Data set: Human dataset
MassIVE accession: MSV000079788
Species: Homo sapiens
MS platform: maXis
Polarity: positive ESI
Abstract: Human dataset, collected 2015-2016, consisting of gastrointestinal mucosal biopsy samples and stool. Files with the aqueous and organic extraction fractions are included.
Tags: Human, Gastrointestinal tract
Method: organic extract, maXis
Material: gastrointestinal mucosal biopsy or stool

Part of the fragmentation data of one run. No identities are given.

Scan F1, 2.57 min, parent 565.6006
110.071|120, 120.080|126, 129.101|999, 130.049|70, 130.085|93, 130.103|90, 139.086|73, 147.111|144, 178.135|64, 183.148|79,
184.108|107, 185.094|107, 197.126|117, 201.083|85, 201.123|72, 209.088|120, 213.086|199, 215.138|157, 216.096|69, 219.077|87,
223.151|88, 226.119|211, 240.134|319, 243.132|133, 244.128|215, 247.076|80, 262.138|235, 263.141|66, 344.125|152, 355.166|93,
369.204|74, 387.198|95, 391.197|75, 409.205|220, 537.301|103, 544.201|105

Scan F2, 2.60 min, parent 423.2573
115.086|70, 117.066|203, 129.102|364, 130.086|348, 143.080|71, 145.061|251, 147.112|493, 157.097|118, 157.133|228, 159.111|78,
169.095|68, 173.128|993, 174.130|116, 185.128|278, 187.107|82, 198.123|55, 199.143|49, 201.123|999, 202.125|100, 213.123|59,
226.118|126, 242.186|68, 244.127|122, 254.149|79, 256.164|117, 260.196|330, 261.199|63, 272.159|784, 273.162|78, 282.182|76,
311.173|49, 315.203|54, 331.232|177, 343.195|226, 402.270|164, 403.268|49

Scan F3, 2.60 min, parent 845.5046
129.101|105, 147.112|88, 187.109|41, 223.151|45, 228.094|53, 244.125|87, 287.166|56, 313.147|62, 327.164|44, 331.159|42,
331.236|124, 343.194|72, 398.199|55, 399.239|49, 402.269|104, 408.221|51, 416.207|67, 426.232|136, 428.253|43, 437.211|57,
444.245|62, 445.239|56, 451.235|52, 470.248|48, 487.250|44, 497.274|42, 498.271|45, 515.287|50, 540.332|53, 568.307|108,
569.297|51, 586.317|75, 587.322|66, 699.396|63, 717.403|42, 845.502|999

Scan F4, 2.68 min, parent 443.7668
110.022|229, 127.050|488, 129.100|516, 130.085|330, 143.080|232, 143.116|227, 144.076|551, 147.111|565, 155.044|241, 157.131|239,
172.070|702, 173.126|918, 174.130|168, 180.110|346, 181.096|212, 185.126|333, 201.121|999, 223.106|160, 226.116|360, 240.132|188,
241.192|149, 242.145|140, 251.100|146, 256.161|256, 260.194|460, 261.194|142, 268.126|257, 272.157|995, 296.195|153, 311.172|143,
315.195|158, 331.229|224, 343.193|330, 344.193|194, 353.214|239, 402.264|361

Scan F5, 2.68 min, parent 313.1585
105.068|122, 115.054|119, 123.039|227, 125.018|134, 127.025|124, 130.067|225, 130.916|108, 133.063|547, 138.099|129, 148.057|129,
149.056|113, 156.025|110, 156.072|108, 157.010|122, 159.122|115, 167.146|132, 168.142|112, 173.045|108, 179.062|171, 181.080|999,
181.111|108, 183.062|506, 183.993|110, 195.096|180, 196.087|113, 198.040|108, 199.128|176, 200.957|113, 207.989|157, 221.018|139,
227.946|139, 233.012|122, 237.997|134, 255.116|254, 311.180|108, 313.156|386

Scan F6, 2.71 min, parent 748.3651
110.070|268, 115.084|214, 156.010|482, 172.102|180, 185.087|201, 203.097|999, 205.090|165, 221.117|174, 226.113|532, 235.113|268,
249.036|165, 255.115|193, 283.137|174, 285.015|745, 287.009|239, 308.156|172, 318.126|396, 319.122|184, 329.151|199, 361.198|209,
396.212|174, 436.207|163, 461.223|285, 462.238|205, 468.178|203, 500.214|201, 507.245|214, 601.323|184, 621.089|172, 637.087|235,
638.094|209, 639.096|189, 672.388|182, 685.422|163, 745.397|322, 746.410|186

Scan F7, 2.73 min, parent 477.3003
120.079|68, 127.085|48, 129.100|156, 130.084|86, 141.064|48, 147.111|126, 154.157|52, 155.080|543, 156.010|143, 183.148|53,
185.126|60, 187.069|81, 197.124|92, 199.178|765, 200.132|54, 200.181|137, 201.183|51, 215.136|62, 218.147|166, 227.174|468,
256.126|160, 268.162|55, 284.121|999, 285.123|94, 300.150|140, 301.154|60, 307.676|116, 308.172|75, 331.229|132, 369.207|173,
397.205|252, 398.209|97, 440.243|87, 441.250|56, 460.266|47, 468.233|70

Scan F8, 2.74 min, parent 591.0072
108.043|69, 156.010|478, 157.011|33, 285.018|367, 286.023|57, 287.015|162, 306.999|999, 308.000|144, 308.996|267, 309.998|58,
588.404|33

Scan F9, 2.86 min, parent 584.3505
123.038|106, 129.065|175, 129.103|231, 130.089|249, 139.070|141, 147.113|282, 155.079|269, 157.099|188, 169.132|160, 173.092|120,
197.127|389, 198.130|108, 215.137|999, 218.148|116, 225.121|280, 239.146|115, 242.149|192, 243.135|219, 256.127|170, 271.172|121,
272.164|106, 284.126|579, 285.124|106, 303.206|153, 331.228|178, 353.175|177, 354.187|113, 355.192|122, 397.201|118, 398.205|112,
428.260|153, 521.283|102, 558.020|253, 582.318|809, 582.394|108, 582.818|620

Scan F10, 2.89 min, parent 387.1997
97.071|98, 98.972|80, 122.067|93, 123.042|225, 135.081|125, 138.066|85, 141.055|85, 158.057|86, 165.057|157, 179.104|289,
181.085|205, 183.063|483, 193.093|96, 195.100|229, 197.078|113, 209.051|103, 210.162|93, 211.056|116, 217.135|84, 225.076|95,
227.060|180, 229.070|91, 231.159|81, 241.160|80, 242.192|118, 245.046|82, 251.855|85, 255.120|999, 256.121|180, 261.157|92,
279.113|105, 295.155|89, 327.107|82, 352.253|85, 363.235|85, 387.200|480

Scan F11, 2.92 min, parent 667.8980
102.068|175, 124.081|158, 131.069|150, 133.087|999, 136.076|185, 144.076|555, 146.093|280, 155.100|309, 166.091|273, 168.112|114,
173.057|125, 175.101|241, 177.112|792, 188.102|164, 196.084|122, 199.124|122, 212.133|117, 213.090|166, 227.982|124, 251.126|124,
255.115|116, 265.155|127, 266.063|114, 277.125|116, 287.145|183, 295.151|122, 369.192|183, 375.211|117, 390.192|148, 393.198|132,
410.233|166, 464.263|119, 519.268|119, 596.334|143, 622.035|618

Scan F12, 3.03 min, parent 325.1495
114.087|95, 116.055|74, 123.038|81, 123.075|66, 137.092|103, 161.092|72, 179.010|70, 189.015|64, 190.019|66, 190.050|97,
193.076|225, 205.041|69, 205.067|79, 208.045|74, 209.056|183, 214.090|67, 222.061|108, 230.081|68, 239.025|72, 244.023|276,
245.025|77, 247.077|66, 249.073|332, 250.078|127, 250.115|91, 258.034|70, 265.043|151, 271.097|120, 285.047|204, 289.047|84,
290.094|360, 291.104|999, 292.107|184, 293.109|106, 309.044|222, 311.039|134

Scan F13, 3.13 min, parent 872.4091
104.051|177, 120.081|231, 127.086|327, 143.117|288, 158.090|92, 171.111|116, 175.089|447, 175.118|279, 176.123|94, 203.084|574,
217.134|150, 246.091|117, 260.105|999, 261.105|96, 302.154|150, 304.160|171, 315.110|102, 333.119|187, 345.195|571, 346.198|133,
347.196|91, 349.150|124, 373.189|280, 374.188|156, 391.147|90, 428.230|143, 433.194|107, 435.166|94, 451.227|268, 504.228|96,
564.316|242, 618.271|98, 705.297|96, 793.382|360, 794.389|123, 872.408|139

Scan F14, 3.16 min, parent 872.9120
104.052|168, 126.064|159, 127.084|210, 143.115|209, 175.089|539, 175.119|382, 176.092|198, 189.069|195, 203.084|699, 207.116|141,
252.133|143, 260.106|999, 261.108|177, 262.095|159, 328.168|210, 334.174|235, 336.717|143, 345.191|541, 346.194|302, 349.149|152,
373.191|419, 374.188|168, 392.145|164, 428.240|166, 450.208|154, 451.233|195, 452.224|173, 495.667|170, 504.227|217, 546.229|168,
557.237|164, 564.305|175, 622.038|150, 707.286|141, 793.374|288, 794.383|187

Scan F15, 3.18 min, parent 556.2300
123.078|122, 145.059|999, 147.035|124, 172.990|235, 173.058|133, 175.073|137, 195.097|189, 199.067|215, 213.035|124, 215.039|122,
217.126|148, 218.059|211, 218.123|124, 219.085|128, 225.037|155, 231.041|161, 249.093|801, 266.950|131, 269.130|181, 271.097|168,
274.101|137, 291.114|130, 293.140|168, 299.063|146, 309.137|163, 311.154|124, 321.126|124, 327.084|137, 366.959|133, 377.148|180,
378.162|133, 382.053|124, 399.841|128, 440.267|141, 470.189|126, 524.194|137

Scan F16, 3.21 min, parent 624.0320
393.970|31, 477.987|44, 540.005|104, 558.015|39, 622.029|999

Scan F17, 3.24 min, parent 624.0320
393.969|31, 477.987|47, 540.004|126, 558.014|39, 622.028|999

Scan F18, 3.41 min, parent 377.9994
97.061|72, 107.086|78, 119.025|84, 119.087|78, 129.022|79, 133.063|250, 134.090|73, 137.065|79, 145.033|82, 152.079|73,
153.020|76, 169.081|71, 181.016|71, 184.073|80, 189.021|641, 205.937|94, 207.031|999, 209.084|82, 211.055|73, 225.041|997,
226.045|178, 227.057|79, 229.043|85, 231.037|72, 231.092|107, 233.117|72, 243.005|77, 243.054|588, 244.058|78, 248.055|73,
259.033|86, 265.142|211, 266.145|87, 266.171|72, 303.039|89, 374.068|76

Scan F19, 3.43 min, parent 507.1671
105.069|88, 106.071|52, 133.064|999, 134.067|209, 189.022|492, 207.032|370, 208.037|83, 208.127|83, 209.133|66, 210.138|97,
225.042|517, 226.045|93, 243.052|369, 282.069|472, 283.073|107, 284.084|94, 285.061|49, 285.085|62, 286.059|46, 296.047|103,
298.068|54, 300.078|192, 301.082|56, 310.067|91, 314.058|79, 315.063|49, 328.076|93, 329.078|84, 339.087|76, 354.053|65,
357.099|172, 358.105|66, 372.062|158, 373.073|52, 375.110|283, 390.066|49

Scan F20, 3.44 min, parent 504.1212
105.068|99, 133.065|999, 134.067|142, 166.007|38, 176.001|41, 189.021|136, 207.033|242, 208.127|41, 209.131|62, 210.139|191,
225.042|224, 243.051|182, 254.072|68, 267.046|58, 282.069|562, 283.073|120, 284.082|111, 285.057|39, 286.067|70, 296.050|91,
298.063|189, 300.078|252, 301.083|39, 310.067|97, 311.068|46, 312.067|50, 314.059|100, 328.037|42, 328.074|202, 329.075|66,
339.089|54, 342.051|51, 354.049|67, 357.094|43, 372.063|210, 373.065|68

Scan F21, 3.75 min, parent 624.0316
477.988|42, 540.005|108, 558.015|35, 622.029|999

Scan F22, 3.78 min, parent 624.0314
475.991|30, 477.987|44, 540.004|108, 558.014|37, 622.028|999

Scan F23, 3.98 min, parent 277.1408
86.097|139, 107.086|163, 117.036|167, 117.934|124, 120.020|118, 121.094|120, 123.040|124, 125.096|122, 132.947|118, 133.073|137,
135.114|118, 137.141|144, 139.005|124, 143.085|148, 144.962|118, 145.878|154, 149.022|345, 149.134|146, 149.905|118, 156.890|270,
164.032|120, 166.981|137, 171.033|161, 174.904|236, 177.019|124, 182.915|150, 192.086|131, 192.939|118, 193.979|146, 196.969|122,
207.006|118, 211.890|137, 213.923|124, 215.059|148, 221.147|122, 277.138|999

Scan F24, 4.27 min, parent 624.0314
393.969|30, 475.993|33, 477.988|49, 540.005|119, 558.015|41, 622.029|999

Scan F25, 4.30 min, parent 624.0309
393.970|30, 455.986|31, 477.988|44, 540.005|112, 558.015|38, 622.029|999

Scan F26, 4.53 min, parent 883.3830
123.060|77, 161.102|80, 197.114|96, 219.176|130, 235.055|76, 249.992|80, 280.076|85, 288.181|95, 341.163|85, 349.165|84,
382.150|81, 383.134|107, 390.818|124, 447.887|84, 449.188|91, 450.668|96, 453.188|999, 453.235|91, 454.193|136, 455.185|77,
455.920|100, 495.268|84, 497.798|87, 524.413|94, 530.059|84, 537.678|109, 538.231|85, 538.287|95, 543.409|106, 550.661|81,
566.948|79, 598.144|79, 622.028|79, 632.909|79, 664.826|79, 831.782|77

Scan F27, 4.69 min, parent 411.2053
109.981|219, 113.976|943, 123.994|202, 127.994|492, 128.964|223, 129.969|210, 133.065|466, 137.972|322, 139.019|271, 141.971|226,
142.006|754, 143.952|318, 144.993|213, 155.987|331, 159.980|659, 165.033|288, 170.001|999, 184.016|526, 188.012|857, 202.026|311,
210.030|221, 211.047|245, 212.049|733, 215.096|210, 229.050|256, 231.066|533, 233.103|408, 249.079|670, 250.079|262, 251.117|354,
254.088|247, 267.083|340, 272.094|543, 273.092|236, 314.149|200, 346.189|249

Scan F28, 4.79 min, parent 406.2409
76.066|107, 115.047|123, 151.988|106, 152.022|97, 163.102|121, 165.093|114, 165.957|97, 167.989|116, 175.015|724, 176.020|123,
180.015|101, 184.072|186, 200.030|101, 207.034|101, 226.874|119, 227.045|165, 228.930|101, 231.077|339, 252.943|102, 263.096|118,
265.134|116, 267.054|104, 275.064|516, 299.812|123, 309.205|111, 317.201|101, 321.218|114, 323.213|119, 329.125|111, 331.129|999,
332.130|285, 332.161|99, 343.089|99, 350.303|124, 387.193|322, 388.198|168

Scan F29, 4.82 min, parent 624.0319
393.969|35, 477.987|51, 540.005|107, 558.015|39, 622.029|999

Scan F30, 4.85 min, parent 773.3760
119.084|34, 146.055|42, 175.015|149, 176.015|54, 184.046|32, 202.017|32, 231.082|31, 248.724|33, 265.018|37, 271.932|31,
275.066|75, 330.870|38, 331.129|999, 331.193|43, 331.923|33, 332.132|230, 333.134|40, 363.211|34, 387.191|688, 388.194|181,
389.202|36, 407.176|34, 437.198|49, 453.182|35, 455.983|30
